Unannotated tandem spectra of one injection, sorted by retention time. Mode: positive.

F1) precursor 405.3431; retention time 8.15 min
> 173.099, 29
> 179.960, 25
> 192.936, 28
> 194.126, 34
> 200.951, 34
> 203.149, 36
> 207.128, 32
> 212.028, 28
> 235.096, 28
> 242.244, 29
> 244.243, 43
> 247.166, 25
> 252.191, 27
> 253.111, 27
> 271.204, 31
> 280.202, 29
> 281.179, 32
> 293.176, 36
> 293.208, 25
> 299.188, 69
> 303.177, 27
> 314.162, 28
> 317.202, 27
> 319.171, 26
> 327.229, 100
> 327.266, 32
> 329.217, 36
> 349.231, 39
> 361.252, 27
> 362.179, 28
> 364.277, 27
> 365.303, 32
> 370.805, 28
> 385.205, 31
> 402.259, 30
> 403.283, 30

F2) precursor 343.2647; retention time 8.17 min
> 50.906, 45
> 97.103, 51
> 125.095, 36
> 127.059, 44
> 137.021, 67
> 149.028, 40
> 152.051, 42
> 160.123, 51
> 161.064, 45
> 161.096, 35
> 165.020, 61
> 167.051, 38
> 167.103, 46
> 180.039, 41
> 192.044, 45
> 193.054, 39
> 201.148, 35
> 205.049, 41
> 205.196, 41
> 209.146, 35
> 221.086, 37
> 222.069, 40
> 223.066, 37
> 235.160, 47
> 240.241, 61
> 241.145, 43
> 243.079, 44
> 271.217, 44
> 281.181, 41
> 287.237, 95
> 290.264, 45
> 296.199, 42
> 299.177, 38
> 305.244, 100
> 306.251, 38
> 341.211, 54

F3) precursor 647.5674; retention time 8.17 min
> 341.176, 7
> 343.192, 100
> 344.195, 32
> 345.199, 6
> 347.195, 5
> 349.209, 4
> 361.203, 11
> 362.202, 6
> 644.406, 4
> 645.398, 5

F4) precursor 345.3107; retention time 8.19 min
> 97.967, 12
> 104.998, 14
> 105.068, 13
> 119.086, 15
> 119.876, 12
> 130.842, 12
> 131.084, 16
> 135.010, 15
> 137.131, 16
> 139.074, 23
> 155.087, 20
> 158.072, 12
> 165.018, 14
> 166.027, 12
> 166.070, 12
> 169.102, 13
> 171.041, 12
> 175.107, 12
> 181.058, 15
> 189.063, 15
> 193.013, 12
> 193.055, 17
> 199.110, 13
> 201.162, 12
> 217.179, 16
> 219.090, 13
> 229.156, 12
> 245.081, 16
> 245.220, 12
> 259.168, 13
> 289.691, 13
> 293.207, 12
> 301.222, 25
> 305.246, 35
> 325.234, 15
> 343.192, 100

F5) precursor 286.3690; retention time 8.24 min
> 95.083, 42
> 110.973, 38
> 112.074, 33
> 117.084, 41
> 123.003, 50
> 124.007, 50
> 145.104, 39
> 171.128, 37
> 186.134, 42
> 189.163, 28
> 191.061, 42
> 194.063, 35
> 196.184, 40
> 206.107, 35
> 220.072, 40
> 229.172, 38
> 232.107, 50
> 236.111, 39
> 238.185, 38
> 243.230, 68
> 263.868, 33
> 268.160, 60
> 268.292, 35
> 268.834, 40
> 270.230, 38
> 271.208, 35
> 273.135, 35
> 275.036, 45
> 284.288, 39
> 284.328, 100

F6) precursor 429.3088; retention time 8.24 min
> 108.038, 50
> 123.065, 55
> 173.135, 46
> 175.002, 40
> 180.048, 37
> 187.001, 43
> 211.149, 52
> 217.200, 36
> 221.110, 40
> 226.130, 40
> 226.951, 59
> 235.164, 43
> 237.078, 39
> 255.101, 40
> 257.059, 49
> 277.216, 47
> 286.948, 45
> 287.191, 43
> 295.123, 40
> 297.164, 36
> 303.673, 48
> 305.253, 48
> 312.292, 37
> 342.157, 52
> 349.211, 75
> 350.273, 42
> 351.174, 40
> 363.048, 43
> 363.245, 37
> 364.357, 46
> 371.196, 41
> 385.208, 42
> 411.371, 44
> 414.181, 44
> 419.149, 47
> 427.310, 100

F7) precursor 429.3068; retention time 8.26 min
> 105.070, 48
> 121.101, 40
> 122.060, 43
> 137.133, 55
> 150.947, 38
> 163.030, 54
> 185.079, 61
> 191.135, 39
> 204.038, 42
> 217.027, 38
> 229.084, 45
> 241.056, 58
> 247.125, 46
> 251.177, 57
> 263.099, 39
> 278.286, 72
> 293.222, 43
> 303.233, 52
> 319.195, 100
> 320.191, 66
> 321.239, 38
> 328.160, 45
> 328.239, 52
> 329.191, 60
> 337.200, 39
> 346.273, 47
> 350.212, 39
> 350.265, 55
> 357.077, 47
> 383.336, 39
> 391.239, 43
> 411.290, 43
> 415.364, 45
> 427.253, 62
> 427.307, 42
> 429.308, 66

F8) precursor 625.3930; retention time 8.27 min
> 154.065, 9
> 277.146, 9
> 283.138, 13
> 292.204, 9
> 301.212, 12
> 303.219, 16
> 323.213, 10
> 325.211, 16
> 326.207, 15
> 335.194, 10
> 340.113, 9
> 343.195, 100
> 344.202, 47
> 345.241, 11
> 347.186, 9
> 349.213, 42
> 361.197, 18
> 363.220, 10
> 419.250, 11
> 421.241, 9
> 451.211, 18
> 465.223, 13
> 466.234, 19
> 469.312, 9
> 493.263, 18
> 494.267, 21
> 521.252, 24
> 523.232, 13
> 537.243, 10
> 538.258, 21
> 539.260, 10
> 548.236, 11
> 556.421, 9
> 565.240, 12
> 583.444, 14
> 623.400, 11

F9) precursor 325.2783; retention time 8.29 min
> 112.112, 55
> 137.094, 62
> 139.145, 56
> 161.122, 51
> 163.147, 45
> 165.125, 67
> 179.146, 57
> 183.056, 56
> 193.129, 50
> 197.158, 59
> 223.177, 65
> 241.189, 55
> 258.961, 48
> 266.203, 51
> 277.214, 100
> 278.233, 69
> 282.248, 61
> 283.878, 49
> 285.093, 55
> 286.310, 51
> 289.248, 51
> 297.723, 49
> 299.894, 44
> 305.364, 46
> 311.266, 48
> 319.205, 59
> 320.200, 74
> 323.150, 66
> 323.185, 98

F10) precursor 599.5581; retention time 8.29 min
> 155.087, 5
> 226.955, 5
> 235.127, 5
> 303.218, 4
> 319.194, 100
> 320.195, 30
> 321.192, 7
> 325.209, 5
> 337.203, 49
> 338.210, 12
> 341.196, 4
> 355.233, 4
> 439.212, 4
> 480.233, 4
> 487.298, 4
> 489.312, 5
> 541.343, 4
> 597.341, 7

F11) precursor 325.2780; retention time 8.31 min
> 123.076, 52
> 129.069, 48
> 133.094, 49
> 135.116, 44
> 145.059, 54
> 147.113, 58
> 155.102, 44
> 157.041, 54
> 166.170, 57
> 173.130, 75
> 200.038, 46
> 211.096, 49
> 215.099, 57
> 217.191, 52
> 219.146, 48
> 221.109, 52
> 221.189, 54
> 227.094, 54
> 229.835, 51
> 244.875, 48
> 247.125, 44
> 250.087, 48
> 251.146, 54
> 260.253, 49
> 277.211, 52
> 279.177, 69
> 281.159, 48
> 282.248, 54
> 286.319, 47
> 289.333, 53
> 299.198, 48
> 313.200, 49
> 322.327, 52
> 323.196, 100
> 323.253, 44
> 323.318, 63

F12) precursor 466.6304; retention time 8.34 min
> 124.133, 73
> 151.968, 86
> 181.101, 100
> 205.190, 68
> 214.956, 86
> 219.093, 70
> 224.022, 66
> 226.950, 93
> 230.088, 66
> 242.287, 70
> 245.145, 64
> 255.205, 75
> 264.929, 82
> 268.132, 96
> 275.168, 71
> 283.057, 73
> 283.198, 82
> 287.194, 80
> 293.780, 79
> 300.238, 71
> 309.173, 88
> 316.668, 73
> 318.658, 66
> 321.181, 77
> 330.908, 79
> 358.168, 80
> 367.218, 66
> 369.212, 64
> 387.179, 63
> 389.266, 48
> 397.237, 86
> 400.994, 68
> 436.327, 63
> 463.337, 68
> 464.305, 86
> 464.786, 86

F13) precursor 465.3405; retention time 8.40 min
> 133.101, 57
> 159.123, 46
> 172.141, 56
> 183.981, 48
> 192.132, 54
> 193.190, 62
> 200.161, 55
> 214.102, 74
> 229.063, 54
> 237.108, 61
> 242.279, 100
> 244.965, 54
> 261.149, 66
> 268.132, 61
> 281.092, 50
> 291.177, 62
> 307.862, 46
> 316.197, 59
> 319.223, 45
> 322.270, 50
> 332.224, 77
> 334.142, 46
> 337.179, 48
> 363.248, 45
> 395.225, 45
> 395.308, 61
> 419.201, 46
> 422.132, 49
> 427.180, 62
> 444.269, 73
> 446.226, 56
> 447.378, 49
> 459.972, 59
> 463.296, 91
> 463.357, 61
> 463.777, 51

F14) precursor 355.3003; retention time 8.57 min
> 95.083, 55
> 97.045, 55
> 109.100, 53
> 133.099, 50
> 136.124, 45
> 138.142, 63
> 143.987, 55
> 147.115, 63
> 151.149, 43
> 167.088, 57
> 173.088, 53
> 209.048, 54
> 213.090, 53
> 223.180, 50
> 229.153, 43
> 251.198, 42
> 269.294, 42
> 272.152, 42
> 279.277, 60
> 281.015, 44
> 288.924, 61
> 293.215, 46
> 295.273, 43
> 296.331, 46
> 299.198, 55
> 307.198, 62
> 307.294, 46
> 308.138, 44
> 311.083, 40
> 313.214, 100
> 313.293, 45
> 331.300, 58
> 332.885, 40
> 335.291, 73
> 339.317, 46
> 353.255, 41

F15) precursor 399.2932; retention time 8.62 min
> 156.137, 82
> 243.068, 100
> 397.269, 82

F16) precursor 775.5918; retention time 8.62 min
> 156.138, 5
> 399.209, 100
> 400.211, 24
> 401.206, 21

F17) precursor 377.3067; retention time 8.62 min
> 77.070, 7
> 105.071, 8
> 144.094, 6
> 147.113, 6
> 150.114, 8
> 156.137, 100
> 157.142, 21
> 159.080, 7
> 159.155, 7
> 163.005, 8
> 181.104, 6
> 182.095, 7
> 197.035, 7
> 201.089, 8
> 221.118, 7
> 235.206, 7
> 248.786, 6
> 257.027, 6
> 262.889, 9
> 274.149, 6
> 275.065, 6
> 293.178, 6
> 303.220, 7
> 309.226, 6
> 313.205, 6
> 332.166, 8
> 336.660, 6
> 356.708, 8
> 357.103, 6
> 359.314, 7
> 361.289, 8
> 369.212, 6
> 375.226, 28
> 375.275, 7
> 375.313, 7

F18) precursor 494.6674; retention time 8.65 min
> 125.095, 38
> 146.125, 57
> 155.003, 50
> 155.099, 46
> 160.126, 57
> 163.111, 38
> 177.119, 45
> 217.141, 45
> 223.108, 43
> 226.948, 39
> 241.167, 46
> 244.168, 39
> 253.143, 50
> 255.020, 52
> 263.176, 61
> 267.178, 43
> 270.310, 40
> 281.155, 55
> 281.960, 38
> 288.919, 41
> 293.116, 46
> 307.150, 43
> 313.210, 38
> 331.212, 100
> 365.215, 43
> 399.211, 53
> 415.319, 42
> 419.254, 96
> 426.209, 49
> 453.286, 62
> 454.995, 53
> 457.359, 40
> 477.302, 41
> 491.316, 47
> 492.337, 45
> 492.371, 39

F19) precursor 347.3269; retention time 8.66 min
> 107.085, 26
> 146.072, 18
> 159.115, 17
> 161.089, 17
> 167.062, 15
> 171.098, 21
> 176.900, 16
> 177.024, 20
> 181.056, 26
> 191.143, 16
> 201.137, 15
> 207.064, 15
> 207.179, 21
> 221.139, 20
> 230.079, 17
> 233.098, 15
> 286.186, 17
> 293.170, 15
> 301.205, 28
> 307.091, 16
> 307.193, 100
> 309.180, 19
> 309.213, 19
> 309.239, 22
> 325.201, 15
> 327.104, 22
> 327.230, 16
> 330.203, 18
> 344.050, 16
> 345.201, 23
> 345.238, 35

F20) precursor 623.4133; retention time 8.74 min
> 145.095, 23
> 156.067, 22
> 199.107, 23
> 205.091, 22
> 259.211, 25
> 285.160, 21
> 292.156, 21
> 293.170, 28
> 331.162, 24
> 337.188, 25
> 371.163, 27
> 379.275, 22
> 407.906, 21
> 457.240, 27
> 485.231, 27
> 488.278, 25
> 490.228, 27
> 492.245, 34
> 503.233, 41
> 515.243, 27
> 519.230, 26
> 521.256, 31
> 529.353, 26
> 531.234, 100
> 549.250, 66
> 550.249, 67
> 559.234, 65
> 559.283, 27
> 560.229, 44
> 560.343, 22
> 563.271, 34
> 591.257, 61
> 592.945, 21
> 620.750, 24
> 620.879, 25
> 621.381, 21

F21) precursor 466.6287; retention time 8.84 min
> 127.109, 80
> 128.069, 51
> 133.083, 57
> 154.078, 61
> 214.248, 54
> 242.288, 54
> 256.297, 59
> 285.067, 54
> 285.114, 59
> 295.161, 55
> 295.185, 61
> 296.191, 49
> 297.082, 59
> 301.202, 61
> 313.201, 57
> 314.219, 57
> 361.241, 91
> 398.223, 65
> 398.890, 57
> 413.339, 100
> 424.278, 51
> 425.154, 59
> 425.303, 70
> 432.843, 81
> 451.307, 51
> 463.321, 61
> 464.311, 61

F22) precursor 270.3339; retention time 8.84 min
> 124.072, 85
> 184.089, 83
> 193.094, 69
> 195.118, 98
> 200.173, 79
> 201.047, 85
> 201.188, 94
> 210.141, 73
> 220.070, 87
> 230.086, 81
> 241.830, 100
> 251.209, 60
> 251.238, 69

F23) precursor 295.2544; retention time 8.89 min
> 100.072, 7
> 103.075, 7
> 109.107, 8
> 117.091, 8
> 139.110, 7
> 141.162, 8
> 145.117, 7
> 147.014, 5
> 153.128, 8
> 157.124, 7
> 160.132, 14
> 163.145, 6
> 167.142, 10
> 177.162, 6
> 187.171, 5
> 205.194, 6
> 205.881, 6
> 209.049, 8
> 214.126, 6
> 221.112, 5
> 223.100, 6
> 239.238, 29
> 257.247, 100
> 261.224, 5
> 263.242, 7
> 275.251, 9
> 293.166, 4
> 293.240, 9

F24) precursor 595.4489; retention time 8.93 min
> 184.892, 22
> 186.139, 23
> 215.105, 27
> 220.063, 24
> 253.872, 23
> 267.081, 25
> 316.059, 21
> 343.180, 22
> 344.225, 25
> 368.276, 23
> 421.240, 60
> 432.184, 23
> 437.263, 28
> 456.271, 30
> 456.849, 24
> 459.234, 27
> 476.343, 21
> 478.199, 23
> 492.350, 24
> 504.220, 23
> 507.266, 42
> 508.277, 41
> 509.273, 23
> 524.301, 31
> 525.284, 30
> 533.268, 26
> 533.753, 27
> 547.244, 22
> 548.092, 22
> 558.376, 23
> 564.241, 22
> 567.296, 100
> 568.301, 31
> 577.220, 24
> 593.275, 97
> 593.352, 22

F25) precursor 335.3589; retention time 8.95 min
> 105.066, 32
> 107.052, 44
> 111.119, 60
> 135.119, 38
> 137.129, 32
> 140.923, 37
> 142.995, 44
> 181.058, 38
> 197.128, 33
> 201.089, 43
> 203.174, 41
> 207.119, 45
> 209.048, 32
> 209.160, 35
> 228.109, 51
> 235.126, 43
> 238.077, 34
> 240.269, 34
> 267.136, 40
> 293.208, 48
> 295.186, 67
> 303.239, 38
> 304.238, 43
> 305.242, 44
> 310.020, 50
> 311.178, 37
> 313.203, 27
> 314.751, 44
> 317.210, 33
> 333.157, 35
> 333.182, 46
> 333.278, 100

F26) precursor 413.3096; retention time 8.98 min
> 124.006, 53
> 134.938, 71
> 159.113, 67
> 171.003, 61
> 175.150, 53
> 213.140, 92
> 219.179, 53
> 233.188, 67
> 260.073, 73
> 279.903, 58
> 283.202, 67
> 294.345, 56
> 309.199, 64
> 335.290, 55
> 337.195, 58
> 347.045, 65
> 351.296, 100
> 365.235, 38
> 367.258, 65
> 368.247, 67
> 370.672, 58
> 371.162, 61
> 373.209, 64
> 391.202, 73
> 392.170, 68
> 394.373, 58
> 411.295, 50
> 411.380, 85
> 413.314, 58

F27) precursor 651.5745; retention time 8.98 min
> 123.076, 43
> 144.961, 41
> 153.051, 77
> 154.024, 42
> 157.049, 40
> 165.094, 56
> 178.062, 39
> 183.100, 40
> 183.208, 43
> 198.051, 49
> 199.139, 49
> 211.059, 83
> 212.061, 46
> 218.864, 50
> 223.129, 41
> 225.079, 47
> 232.040, 55
> 235.140, 53
> 253.119, 69
> 255.120, 43
> 291.192, 57
> 295.159, 43
> 311.148, 83
> 348.258, 48
> 354.199, 40
> 366.238, 45
> 420.234, 41
> 491.339, 64
> 501.263, 41
> 503.239, 45
> 631.423, 40
> 633.446, 41
> 634.162, 50
> 648.389, 63
> 649.431, 100
> 649.940, 41

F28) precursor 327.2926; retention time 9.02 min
> 92.882, 52
> 101.096, 67
> 129.088, 57
> 135.116, 61
> 143.074, 59
> 143.112, 56
> 153.121, 48
> 157.119, 42
> 163.148, 57
> 176.224, 73
> 178.166, 44
> 179.035, 68
> 183.863, 54
> 228.204, 71
> 239.118, 52
> 242.214, 48
> 243.886, 62
> 247.252, 58
> 248.241, 48
> 251.141, 43
> 251.200, 43
> 256.279, 51
> 259.837, 42
> 261.228, 52
> 265.252, 43
> 266.254, 51
> 268.150, 58
> 276.203, 64
> 277.124, 52
> 284.293, 100
> 285.283, 50
> 295.114, 51
> 315.095, 50
> 325.267, 55
> 325.324, 54
> 327.291, 52

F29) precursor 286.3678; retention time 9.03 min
> 150.133, 5
> 186.170, 4
> 245.150, 5
> 266.201, 5
> 284.067, 5
> 284.294, 100

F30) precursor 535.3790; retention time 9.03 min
> 135.983, 38
> 157.079, 29
> 164.069, 29
> 217.052, 30
> 235.146, 30
> 265.079, 29
> 271.176, 32
> 279.201, 27
> 328.078, 33
> 345.153, 29
> 357.285, 38
> 371.128, 32
> 384.215, 27
> 393.693, 32
> 396.228, 35
> 399.050, 36
> 405.196, 52
> 425.337, 32
> 433.199, 43
> 434.244, 27
> 435.246, 66
> 436.258, 31
> 447.218, 86
> 448.231, 31
> 463.281, 77
> 469.316, 31
> 487.397, 34
> 493.262, 27
> 506.227, 56
> 506.400, 32
> 507.278, 100
> 508.234, 29
> 509.285, 27
> 529.007, 29
> 533.241, 43
> 533.333, 36

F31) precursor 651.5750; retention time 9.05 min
> 138.028, 52
> 139.035, 39
> 162.102, 36
> 198.046, 34
> 207.098, 30
> 223.130, 34
> 230.036, 30
> 253.105, 41
> 263.128, 51
> 265.134, 34
> 281.141, 41
> 291.188, 48
> 293.134, 45
> 295.154, 51
> 309.161, 35
> 311.144, 37
> 312.150, 45
> 322.133, 32
> 323.141, 36
> 335.148, 65
> 337.194, 30
> 363.216, 31
> 379.200, 34
> 405.219, 45
> 407.241, 32
> 419.250, 39
> 419.269, 46
> 423.236, 46
> 435.238, 64
> 477.352, 35
> 491.332, 31
> 531.326, 36
> 549.339, 100
> 550.335, 47
> 649.413, 52
> 649.447, 54

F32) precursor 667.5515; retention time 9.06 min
> 95.047, 41
> 145.100, 32
> 213.176, 33
> 231.208, 33
> 254.085, 34
> 261.180, 30
> 262.068, 32
> 275.242, 40
> 282.139, 35
> 295.176, 38
> 304.205, 36
> 305.167, 30
> 318.205, 30
> 327.230, 100
> 328.226, 32
> 337.130, 39
> 357.207, 40
> 358.223, 34
> 373.201, 32
> 381.194, 32
> 383.329, 34
> 386.211, 29
> 389.339, 29
> 391.218, 38
> 400.196, 32
> 401.292, 32
> 417.226, 32
> 435.248, 30
> 469.356, 32
> 561.369, 31
> 582.340, 30
> 597.868, 34
> 637.418, 37
> 664.430, 36
> 664.625, 31
> 665.418, 40

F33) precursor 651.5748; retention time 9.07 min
> 111.122, 32
> 121.104, 63
> 139.034, 33
> 156.029, 34
> 157.122, 33
> 198.052, 46
> 207.100, 46
> 211.060, 50
> 223.129, 31
> 253.106, 51
> 263.130, 45
> 279.122, 33
> 296.161, 45
> 298.103, 33
> 307.875, 34
> 309.198, 48
> 311.148, 86
> 319.211, 33
> 323.144, 59
> 335.140, 38
> 339.179, 32
> 407.240, 50
> 423.235, 54
> 424.258, 33
> 435.243, 51
> 437.248, 35
> 449.290, 46
> 475.268, 100
> 475.325, 33
> 476.343, 47
> 491.320, 33
> 549.336, 90
> 550.349, 42
> 633.429, 46
> 648.372, 34
> 649.441, 71

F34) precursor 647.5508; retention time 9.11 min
> 139.035, 16
> 173.128, 18
> 193.090, 21
> 195.071, 22
> 209.107, 17
> 211.055, 28
> 234.128, 16
> 242.927, 16
> 249.123, 17
> 253.106, 27
> 263.123, 25
> 269.240, 17
> 295.154, 17
> 309.171, 25
> 319.225, 16
> 325.239, 17
> 335.142, 20
> 349.162, 24
> 377.193, 17
> 405.261, 25
> 407.238, 28
> 419.962, 19
> 423.229, 19
> 435.234, 45
> 447.235, 100
> 449.314, 23
> 475.272, 19
> 476.310, 17
> 505.327, 17
> 531.326, 55
> 533.347, 16
> 543.430, 17
> 549.340, 59
> 563.459, 17
> 644.426, 17
> 645.435, 34

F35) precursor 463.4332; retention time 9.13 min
> 50.997, 51
> 95.087, 51
> 97.028, 63
> 187.113, 51
> 199.060, 49
> 200.029, 41
> 200.126, 55
> 212.238, 52
> 214.249, 100
> 254.031, 49
> 259.132, 46
> 286.228, 48
> 324.946, 65
> 325.158, 52
> 328.922, 43
> 344.315, 52
> 351.217, 47
> 356.274, 47
> 385.183, 45
> 393.231, 48
> 402.197, 42
> 432.285, 52
> 445.295, 59
> 460.298, 46
> 461.285, 93
> 461.336, 59

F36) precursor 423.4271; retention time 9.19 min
> 79.023, 86
> 107.082, 48
> 118.953, 55
> 119.085, 58
> 123.117, 67
> 132.880, 48
> 136.116, 55
> 145.102, 59
> 159.119, 61
> 161.127, 52
> 170.152, 54
> 201.167, 54
> 203.185, 49
> 215.177, 55
> 217.196, 49
> 220.931, 55
> 223.146, 58
> 238.095, 56
> 240.055, 58
> 264.071, 49
> 280.052, 45
> 293.221, 61
> 295.247, 53
> 297.140, 47
> 300.085, 60
> 309.260, 46
> 347.296, 59
> 361.286, 47
> 367.316, 74
> 383.227, 54
> 385.185, 52
> 386.217, 47
> 389.106, 66
> 393.353, 100
> 397.261, 51
> 407.260, 52

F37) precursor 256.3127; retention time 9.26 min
> 91.005, 64
> 98.096, 61
> 107.081, 62
> 111.112, 61
> 117.086, 67
> 129.994, 68
> 135.050, 79
> 139.141, 77
> 145.125, 100
> 151.124, 68
> 157.080, 95
> 169.024, 56
> 179.076, 71
> 181.087, 53
> 190.988, 61
> 194.986, 73
> 196.911, 61
> 213.124, 68
> 227.084, 64
> 239.247, 50
> 254.267, 88

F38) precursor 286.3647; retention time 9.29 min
> 153.130, 45
> 155.962, 41
> 160.128, 49
> 197.221, 41
> 200.062, 39
> 220.933, 82
> 224.012, 52
> 243.136, 62
> 244.130, 41
> 267.045, 38
> 278.120, 42
> 284.291, 100
> 284.339, 43

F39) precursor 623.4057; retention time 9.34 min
> 149.101, 36
> 155.101, 30
> 207.093, 36
> 211.145, 31
> 226.951, 100
> 237.108, 33
> 246.125, 33
> 263.160, 32
> 297.236, 31
> 297.329, 29
> 304.072, 31
> 313.278, 30
> 314.187, 43
> 340.354, 31
> 393.211, 29
> 397.195, 33
> 415.766, 31
> 421.034, 30
> 477.232, 31
> 484.299, 29
> 486.232, 33
> 488.380, 31
> 500.215, 31
> 501.173, 29
> 515.241, 41
> 545.254, 76
> 546.253, 51
> 558.166, 34
> 564.233, 31
> 564.280, 74
> 573.243, 40
> 583.204, 39
> 591.384, 30
> 605.284, 39
> 619.449, 42
> 621.415, 42

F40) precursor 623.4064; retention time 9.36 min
> 152.051, 29
> 251.155, 24
> 285.241, 23
> 293.280, 21
> 377.236, 23
> 421.233, 30
> 422.243, 35
> 460.218, 34
> 472.218, 22
> 476.249, 38
> 477.231, 32
> 478.226, 30
> 485.206, 24
> 485.241, 43
> 485.281, 22
> 486.226, 32
> 487.190, 23
> 500.203, 29
> 503.240, 55
> 513.232, 35
> 517.220, 25
> 531.257, 27
> 535.267, 27
> 536.274, 45
> 545.253, 100
> 546.260, 47
> 548.247, 22
> 564.271, 28
> 573.247, 67
> 574.249, 48
> 575.237, 23
> 605.282, 70
> 606.271, 43
> 607.282, 29
> 621.434, 30
> 623.403, 30

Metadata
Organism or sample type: Cyanobacteria
Mass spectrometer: maXis
Preparation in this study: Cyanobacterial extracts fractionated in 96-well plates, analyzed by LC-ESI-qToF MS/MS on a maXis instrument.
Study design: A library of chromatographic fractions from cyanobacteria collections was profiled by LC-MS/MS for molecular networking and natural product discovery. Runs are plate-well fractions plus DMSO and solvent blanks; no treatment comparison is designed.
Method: LC-ESI-qToF MS/MS, maXis
Data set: Cyanobacteria
MassIVE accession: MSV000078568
